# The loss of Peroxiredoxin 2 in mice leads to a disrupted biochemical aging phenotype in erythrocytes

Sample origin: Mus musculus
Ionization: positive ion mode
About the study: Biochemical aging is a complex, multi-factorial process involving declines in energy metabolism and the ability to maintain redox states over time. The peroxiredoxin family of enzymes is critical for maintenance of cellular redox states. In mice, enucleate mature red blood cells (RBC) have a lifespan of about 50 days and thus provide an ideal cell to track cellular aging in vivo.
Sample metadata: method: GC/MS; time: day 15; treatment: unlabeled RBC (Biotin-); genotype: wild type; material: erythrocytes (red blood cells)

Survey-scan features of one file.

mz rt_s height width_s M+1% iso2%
77.0 319 4.5e5 3 - -
65.1 319 3.5e5 2 - -
90.2 319 3.4e5 1 - -
105.1 319 3.4e5 1 - -
241.0 324 2.9e5 1 25 14
73.0 325 4.5e6 1 10 10
221.1 325 1.5e6 1 - -
147.1 325 1.5e6 2 - -
72.2 325 6.3e5 1 - -
248.1 325 4.7e5 1 22 23
336.2 325 4.6e5 1 32 11
222.1 325 4.5e5 1 - -
146.3 325 3.6e5 1 - -
261.2 325 3.3e5 1 26 10
148.1 325 3.2e5 2 - -
151.1 325 2.9e5 1 20 18
225.2 325 4.6e5 1 - -
71.1 327 5.6e5 2 - -
126.1 327 1.4e6 2 7 -
99.1 327 4.1e5 2 - -
70.1 327 3.4e5 2 - -
56.1 327 5.5e5 2 - -
84.1 327 4.4e5 2 14 30
73.1 334 3.7e6 1 8 -
221.1 334 2.1e6 1 25 16
225.1 334 1.1e6 1 20 17
72.3 334 6.8e5 1 - -
248.1 334 4.9e5 1 - -
73.0 338 5.6e6 1 8 9
192.3 338 6.3e5 2 18 9
72.2 338 5.7e5 1 - -
103.1 338 5.0e5 1 - -
151.1 338 3.9e5 2 - -
149.2 338 3.0e5 1 - -
147.1 338 2.6e6 1 - -
192.1 338 6.0e5 2 19 10
174.1 338 5.6e5 1 - -
148.1 338 5.3e5 1 - -
77.0 338 4.8e5 2 - -
146.4 338 3.1e5 2 - -
